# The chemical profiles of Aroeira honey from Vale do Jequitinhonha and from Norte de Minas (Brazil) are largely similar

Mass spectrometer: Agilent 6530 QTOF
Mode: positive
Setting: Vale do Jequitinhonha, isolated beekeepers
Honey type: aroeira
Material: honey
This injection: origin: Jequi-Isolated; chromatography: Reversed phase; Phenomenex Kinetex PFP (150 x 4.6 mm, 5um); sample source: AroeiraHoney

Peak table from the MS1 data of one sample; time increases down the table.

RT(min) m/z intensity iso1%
5.50 279.160 1.5e3 -
5.50 315.153 1.1e3 -
5.50 198.931 9.6e2 -
5.50 175.087 9.2e2 -
5.51 456.206 1.1e3 -
5.51 365.106 9.9e2 -
5.51 316.993 9.8e2 -
5.51 102.949 8.9e2 -
5.52 194.117 1.5e3 -
5.52 273.186 9.1e2 -
5.53 112.953 1.2e3 -
5.53 233.153 9.1e2 -
5.53 393.294 8.7e2 -
5.53 217.107 8.4e2 -
5.54 102.128 2.8e3 -
5.54 405.129 1.2e3 -
5.54 218.931 1.1e3 -
5.54 203.082 1.1e3 -
5.55 241.155 1.1e3 -
5.55 338.344 9.0e2 -
5.55 111.044 8.6e2 -
5.55 265.022 8.4e2 -
5.56 193.931 1.6e3 -
5.56 135.045 1.1e3 -
5.57 412.218 2.0e3 -
5.57 122.054 8.7e2 -
5.58 382.148 1.6e3 -
5.58 120.908 1.2e3 -
5.59 127.039 2.1e3 -
5.59 109.029 9.5e2 -
5.59 943.988 9.2e2 -
5.59 414.270 1.5e3 -
5.59 276.149 9.6e2 -
5.59 263.105 9.2e2 -
5.60 116.931 1.5e3 -
5.60 365.108 1.0e3 -
5.61 233.158 1.9e3 -
5.61 144.100 1.4e3 -
5.61 152.107 8.8e2 -
5.62 103.055 1.8e3 -
5.62 265.024 1.2e3 -
5.62 303.147 1.1e3 -
5.62 170.996 1.0e3 -
5.62 160.112 8.5e2 -
5.63 162.104 3.2e3 -
5.63 127.037 1.6e3 -
5.63 216.980 8.6e2 -
5.64 152.980 2.1e3 -
5.64 320.117 1.3e3 -
5.64 126.967 9.9e2 -
5.65 121.028 3.2e3 -
5.65 297.241 1.7e3 -
5.65 445.796 1.5e3 -
5.65 329.171 1.4e3 -
5.65 125.928 1.0e3 -
5.66 122.967 2.1e3 -
5.66 193.930 1.8e3 -
5.66 109.943 1.7e3 -
5.66 315.156 1.6e3 -
5.66 161.060 1.4e3 -
5.66 393.298 1.4e3 -
5.69 229.057 1.2e3 -
5.70 365.104 1.5e3 -
5.70 107.069 1.1e3 -
5.70 141.959 1.1e3 -
5.70 108.915 1.0e3 -
5.70 412.222 9.4e2 -
5.70 207.030 8.6e2 -
5.70 146.060 2.8e3 -
5.70 320.113 2.0e3 -
5.70 105.034 1.3e3 -
5.70 216.122 1.1e3 -
5.70 310.124 8.5e2 -
5.71 114.065 1.1e3 -
5.71 167.034 1.0e3 -
5.71 245.081 9.7e2 -
5.72 231.080 1.3e3 -
5.72 111.047 8.5e2 -
5.73 156.926 9.3e2 -
5.73 338.343 8.9e2 -
5.75 130.065 1.3e3 -
5.75 255.269 9.7e2 -
5.75 126.949 1.1e3 -
5.77 478.389 2.0e3 26
5.77 382.145 1.4e3 -
5.78 244.942 2.3e3 -
5.79 193.932 1.2e3 -
5.80 127.041 1.1e3 -
5.80 114.948 8.7e2 -
5.81 412.219 1.2e3 -
5.81 338.127 8.5e2 -
5.81 126.967 1.2e3 -
5.81 162.130 9.5e2 -
5.82 279.161 2.1e3 -
5.82 141.002 2.1e3 -
5.82 152.982 1.4e3 -
5.82 193.929 1.4e3 -
5.83 299.114 1.4e3 -
5.84 127.073 1.1e3 -
5.84 243.942 9.2e2 -
5.85 241.944 2.6e3 -
5.85 338.123 9.4e2 -
5.86 297.244 1.0e3 -
5.86 142.949 1.0e3 -
5.86 188.880 9.5e2 -
5.86 108.081 9.3e2 -
5.87 178.121 1.1e3 -
5.87 154.977 1.1e3 -
5.88 137.964 1.3e3 -
5.88 122.054 9.9e2 -
5.89 329.172 1.6e3 27
5.89 255.269 9.9e2 -
5.89 236.149 9.5e2 -
5.89 123.117 8.6e2 -
5.90 322.128 1.8e3 -
5.90 150.113 1.7e3 -
5.90 132.102 1.3e3 -
5.90 134.942 9.5e2 -
5.90 114.954 8.6e2 -
5.91 129.103 1.3e3 -
5.91 315.157 1.0e3 -
5.91 109.102 9.8e2 -
5.91 114.067 9.0e2 -
5.91 339.156 2.1e3 -
5.91 127.039 1.2e3 -
5.91 113.059 1.1e3 -
5.91 310.128 1.1e3 -
5.91 179.068 9.4e2 -
5.92 543.182 2.0e3 41
5.92 174.992 1.0e3 -
5.92 102.944 9.9e2 -
5.92 320.117 9.4e2 -
5.93 246.089 1.1e3 -
5.93 119.049 9.5e2 -
5.94 383.146 3.2e3 -
5.94 177.104 1.5e3 -
5.94 263.089 1.2e3 -
5.94 445.801 9.9e2 -
5.96 441.803 1.4e3 -
5.96 254.993 8.9e2 -
5.97 110.071 1.6e3 -
5.97 365.107 1.5e3 -
5.97 120.081 9.8e2 -
5.98 241.944 2.8e3 -
5.98 445.796 1.3e3 -
5.98 113.000 9.0e2 -
5.99 353.170 1.1e3 -
5.99 111.044 9.4e2 -
5.99 223.064 8.5e2 -
6.00 297.240 1.9e3 -
6.00 419.317 9.1e2 -
6.00 110.955 8.6e2 -
6.01 194.118 2.4e3 -
6.01 141.959 1.1e3 -
6.02 441.293 9.1e2 -
6.02 214.144 8.9e2 -
6.02 116.932 1.5e3 -
6.02 176.090 1.4e3 -
6.04 122.097 2.5e3 -
6.05 162.130 1.3e3 -
6.08 154.976 9.7e2 -
6.08 126.947 8.6e2 -
6.09 122.052 9.1e2 -
6.10 265.022 1.3e3 -
6.10 150.111 1.2e3 -
6.10 123.081 8.6e2 -
6.11 308.112 8.7e2 -
6.12 121.100 9.1e2 -
6.13 126.969 1.2e3 -
6.13 175.921 1.0e3 -
6.13 217.108 9.6e2 -
6.13 207.032 9.5e2 -
6.14 140.960 1.3e3 -
6.14 216.980 1.1e3 -
6.14 114.067 9.6e2 -
6.14 106.973 8.7e2 -
6.15 179.070 9.4e2 -
6.15 180.103 8.9e2 -
6.16 121.029 2.4e3 -
6.16 140.956 1.6e3 -
6.16 160.112 9.0e2 -
6.17 194.118 2.8e3 19
6.17 490.192 2.2e3 26
6.17 161.060 2.0e3 -
6.17 234.152 1.6e3 -
6.17 116.072 8.8e2 -
6.18 282.123 1.1e3 -
6.18 441.298 1.0e3 -
6.18 170.995 9.3e2 -
6.18 309.126 8.4e2 -
6.18 412.218 2.0e3 -
6.18 108.083 1.1e3 -
6.18 198.930 9.2e2 -
6.18 236.148 8.9e2 -
6.19 382.149 1.3e3 -
6.19 154.972 9.3e2 -
6.20 365.134 1.3e3 -
6.20 150.113 1.2e3 -
6.21 173.072 1.9e3 -
6.21 149.062 1.5e3 -
6.21 216.122 8.5e2 -
6.22 243.940 1.1e3 -
6.23 134.941 1.1e3 -
6.24 351.122 1.5e3 -
6.24 109.102 9.6e2 -
6.24 122.054 8.5e2 -
6.24 329.171 1.5e3 -
6.25 162.131 1.7e3 -
6.25 135.044 1.6e3 -
6.25 244.097 1.4e3 -
6.25 166.086 1.2e3 -
6.25 265.022 1.0e3 -
6.25 282.133 8.6e2 -
6.26 220.097 1.5e3 -
6.26 248.150 1.3e3 -
6.26 275.111 9.6e2 -
6.27 193.930 1.4e3 -
6.27 223.063 1.0e3 -
6.27 131.072 9.7e2 -
6.28 132.101 1.2e3 -
6.28 274.106 1.2e3 -
6.28 136.062 1.1e3 -
6.28 107.070 1.0e3 -
6.28 117.059 8.5e2 -
6.29 282.136 1.4e3 -
6.29 143.073 1.3e3 -
6.29 122.057 9.4e2 -
6.29 307.110 8.4e2 -
6.29 132.081 3.1e3 -
6.29 149.059 1.7e3 -
6.29 141.003 1.5e3 -
6.29 161.059 1.3e3 -
6.29 323.124 1.1e3 -
6.29 119.050 1.0e3 -
6.29 163.037 9.6e2 -
6.29 255.270 9.3e2 -
6.30 265.025 1.3e3 -
6.30 255.267 1.0e3 -
6.30 132.105 8.7e2 -
6.30 115.055 8.4e2 -
6.31 159.091 1.0e3 -
6.31 154.977 9.5e2 -
6.32 393.300 1.2e3 -
6.32 162.127 9.9e2 -
6.32 111.045 9.2e2 -
6.34 109.101 1.2e3 -
6.35 106.973 9.4e2 -
6.35 111.010 9.2e2 -
6.35 273.182 8.7e2 -
6.35 196.131 9.6e2 -
6.35 245.079 9.1e2 -
6.35 108.082 9.0e2 -
6.36 347.291 1.6e3 -
6.36 124.963 1.0e3 -
6.37 100.933 1.8e3 -
6.37 137.964 1.5e3 -
6.40 102.944 9.0e2 -
6.40 140.954 1.3e3 -
6.40 135.045 1.3e3 -
6.40 216.942 8.4e2 -
6.42 315.155 9.7e2 -
6.42 134.942 9.6e2 -
6.43 152.978 1.3e3 -
6.43 132.004 8.9e2 -
6.43 185.111 8.5e2 -
6.44 140.955 1.3e3 -
6.44 445.796 1.2e3 -
6.45 382.148 1.2e3 -
6.45 135.043 1.0e3 -
6.45 127.073 9.1e2 -
6.45 393.296 1.3e3 -
6.45 170.994 9.6e2 -
6.45 124.040 9.0e2 -
6.45 158.996 8.4e2 -
6.47 114.066 1.1e3 -
6.47 154.975 9.6e2 -
6.47 216.122 9.4e2 -
6.49 122.097 3.0e3 -
6.49 140.958 1.5e3 -
6.49 162.129 1.4e3 -
6.49 110.070 1.4e3 -
6.49 232.098 1.2e3 -
6.49 146.060 1.2e3 -
6.50 297.242 1.1e3 -
6.51 228.103 1.1e3 -
6.51 136.075 1.0e3 -
6.51 652.243 1.7e3 -
6.51 315.159 1.0e3 -
6.52 293.181 1.1e3 -
6.52 192.102 9.9e2 -
6.52 709.189 9.7e2 62
6.53 127.039 2.0e3 -
6.53 220.098 1.0e3 -
6.53 247.117 9.0e2 -
6.53 486.042 8.7e2 -
6.54 652.249 1.6e3 -
6.54 297.239 1.1e3 -
6.54 207.033 1.1e3 -
6.54 331.147 1.0e3 -
6.55 464.063 2.0e3 26
6.55 178.123 1.7e3 -
6.55 418.036 1.5e3 41
6.55 233.138 1.1e3 -
6.55 190.088 1.0e3 -
6.55 244.097 9.8e2 -
6.55 160.074 9.8e2 -
6.55 404.060 9.1e2 -
6.55 412.222 9.0e2 -
6.56 234.149 1.6e3 -
6.56 412.090 1.3e3 -
6.56 150.090 1.1e3 -
6.56 145.049 9.6e2 -
6.56 230.080 8.4e2 -
6.56 280.121 1.6e3 -
6.56 143.060 1.5e3 -
6.56 202.088 9.3e2 -
6.57 402.064 1.7e3 -
6.57 276.056 1.5e3 -
6.57 274.108 1.3e3 -
6.57 112.040 8.9e2 -
6.57 129.071 8.6e2 -
6.58 313.137 3.2e3 20
6.58 162.091 2.5e3 -
6.58 222.112 1.2e3 -
6.59 246.113 3.1e3 -
6.59 100.933 1.8e3 -
6.59 150.093 1.3e3 -
6.59 268.118 1.1e3 -
6.59 174.991 9.0e2 -
6.59 298.128 8.9e2 -
6.60 405.174 1.3e3 -
6.60 279.158 1.1e3 -
6.60 501.156 9.1e2 -
6.61 144.080 1.5e3 -
6.61 122.068 1.3e3 -
6.62 255.982 1.7e3 -
6.62 529.147 1.2e3 -
6.62 133.085 1.2e3 -
6.62 154.973 1.1e3 -
6.62 515.186 1.1e3 -
6.62 293.178 1.0e3 -
6.62 528.143 1.8e3 -
6.62 264.056 1.3e3 -
6.62 382.060 1.3e3 -
6.62 234.062 1.1e3 -
6.62 699.234 1.0e3 -
6.62 467.086 1.0e3 -
6.62 373.107 1.0e3 -
6.62 257.982 9.7e2 -
6.62 314.102 9.6e2 -
6.62 387.162 9.6e2 -
6.62 499.170 9.6e2 -
6.62 569.119 8.5e2 -
6.63 534.190 2.7e3 39
6.63 332.111 2.5e3 -
6.63 353.133 1.9e3 33
6.63 693.218 1.8e3 51
6.63 391.096 1.7e3 -
6.63 250.040 1.6e3 -
6.63 520.206 1.4e3 -
6.63 317.982 1.3e3 -
6.63 108.082 1.2e3 -
6.63 556.171 1.1e3 -
6.64 553.149 1.0e3 -
6.64 120.659 1.0e3 -
6.64 385.085 1.0e3 -
6.65 339.105 3.1e3 -
6.65 188.069 2.7e3 -
6.65 202.097 1.4e3 -
6.65 144.100 8.8e2 -
6.65 392.099 8.6e2 -
6.67 244.100 1.0e3 -
6.67 418.030 9.6e2 -
6.67 402.061 8.8e2 -
6.67 299.113 1.6e3 -
6.67 412.096 8.5e2 -
6.68 223.066 9.5e2 -
6.69 140.955 1.0e3 -
6.69 236.151 1.0e3 -
6.69 160.115 9.0e2 -
6.69 315.162 8.9e2 -
6.69 190.086 8.5e2 -
6.72 276.053 9.5e2 -
6.72 220.117 2.5e3 -
6.72 242.100 2.2e3 -
6.72 382.148 1.3e3 -
6.72 102.946 8.6e2 -
6.73 150.111 1.2e3 -
6.74 297.240 1.3e3 -
6.74 116.930 1.2e3 -
6.74 178.123 1.1e3 -
6.74 109.944 1.1e3 -
6.74 202.106 1.0e3 -
6.74 172.934 8.7e2 -
6.75 126.967 1.1e3 -
6.77 162.131 1.5e3 -
6.77 393.203 1.2e3 -
6.77 170.996 1.2e3 -
6.77 111.045 9.1e2 -
6.77 317.116 9.1e2 -
